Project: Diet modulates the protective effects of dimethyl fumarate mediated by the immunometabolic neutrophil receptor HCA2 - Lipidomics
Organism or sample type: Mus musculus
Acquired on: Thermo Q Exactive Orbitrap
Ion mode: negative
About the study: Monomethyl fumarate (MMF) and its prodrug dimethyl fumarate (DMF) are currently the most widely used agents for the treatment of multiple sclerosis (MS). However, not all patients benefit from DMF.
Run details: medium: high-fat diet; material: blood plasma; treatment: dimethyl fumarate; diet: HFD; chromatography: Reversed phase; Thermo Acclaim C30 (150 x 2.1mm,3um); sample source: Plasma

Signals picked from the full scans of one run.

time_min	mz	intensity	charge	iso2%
4.83	758.387	4.7e4	-	-
4.83	690.399	4.4e4	-	-
4.83	708.490	4.0e4	-	-
4.83	468.183	3.8e4	-	-
4.87	701.529	2.4e5	1	14
4.87	1072.309	5.1e4	1	-
4.90	429.375	6.5e4	-	-
4.92	958.573	1.9e5	1	24
4.92	545.423	9.3e4	1	-
4.92	689.490	3.8e4	-	-
4.94	497.363	8.2e4	1	-
5.00	475.380	2.1e5	1	-
5.00	987.622	1.6e5	1	-
5.00	648.426	1.3e5	1	-
5.00	588.404	1.3e5	-	-
5.00	1077.193	9.7e4	-	-
5.00	603.392	9.1e4	-	-
5.00	487.380	8.8e4	-	-
5.00	955.234	8.4e4	-	-
5.03	737.255	8.0e5	1	14
5.03	1157.561	6.7e5	1	37
5.03	523.263	6.5e5	1	35
5.03	1441.890	5.4e5	1	-
5.03	941.219	3.4e5	1	-
5.03	491.320	3.1e5	1	-
5.03	595.263	2.9e5	1	-
5.03	1293.536	2.1e5	1	-
5.03	1361.523	2.0e5	-	-
5.03	1079.545	1.5e5	-	-
5.03	435.348	1.5e5	-	-
5.03	900.277	1.3e5	1	-
5.03	425.364	1.2e5	-	-
5.03	795.214	1.2e5	-	-
5.03	799.225	1.1e5	-	-
5.03	659.239	1.0e5	-	-
5.03	615.296	9.8e4	-	-
5.03	819.258	9.5e4	-	-
5.03	683.283	9.0e4	-	-
5.03	589.408	8.8e4	-	-
5.03	685.241	8.5e4	-	-
5.03	617.254	6.3e4	-	-
5.03	431.389	5.7e4	-	-
5.03	985.605	5.7e4	-	-
5.03	729.224	5.6e4	-	-
5.03	407.354	5.1e4	-	-
5.05	577.318	5.9e5	1	8
5.05	1225.547	5.7e5	1	-
5.05	805.243	5.4e5	1	10
5.05	873.231	3.8e5	1	-
5.05	832.290	3.3e5	1	25
5.05	1147.531	2.0e5	-	-
5.05	727.226	1.9e5	-	-
5.05	591.251	1.9e5	-	-
5.05	663.250	1.8e5	1	-
5.05	888.247	1.4e5	-	-
5.05	751.271	1.4e5	-	-
5.05	645.307	1.3e5	-	-
5.05	754.245	1.2e5	-	-
5.05	731.238	1.2e5	-	-
5.05	713.294	1.0e5	-	-
5.05	781.470	1.0e5	1	-
5.05	618.269	1.0e5	-	-
5.05	781.281	9.8e4	-	-
5.05	849.270	9.6e4	-	-
5.05	917.258	8.8e4	-	-
5.05	686.257	8.6e4	-	-
5.05	547.308	7.6e4	-	-
5.05	822.231	6.3e4	-	-
5.05	1091.207	6.2e4	-	-
5.05	889.205	6.0e4	-	-
5.05	405.189	5.5e4	-	-
5.05	457.332	4.2e4	-	-
5.05	520.410	3.9e4	-	-
5.10	593.480	8.1e5	1	10
5.10	1009.206	1.7e5	1	-
5.10	968.265	1.3e5	-	-
5.10	867.211	9.9e4	-	-
5.10	887.246	9.2e4	-	-
5.10	661.236	9.2e4	-	-
5.10	1036.253	8.6e4	-	-
5.10	931.190	6.4e4	-	-
5.10	821.217	5.3e4	-	-
5.10	999.175	3.9e4	-	-
5.14	615.462	2.0e5	1	-
5.14	1023.222	7.5e4	-	-
5.14	779.534	7.3e4	-	-
5.14	863.202	7.2e4	-	-
5.14	1145.181	6.4e4	-	-
5.14	683.449	6.1e4	-	-
5.16	752.516	1.4e5	1	-
5.21	911.570	5.3e4	1	-
5.21	733.503	4.6e4	-	-
5.21	751.438	3.9e4	-	-
5.23	978.597	3.8e5	1	21
5.23	509.331	2.0e5	1	-
5.23	1005.633	9.6e4	1	-
5.23	505.336	8.6e4	1	-
5.23	937.584	7.4e4	1	-
5.23	1029.595	5.3e4	-	-
5.23	550.353	4.9e4	-	-
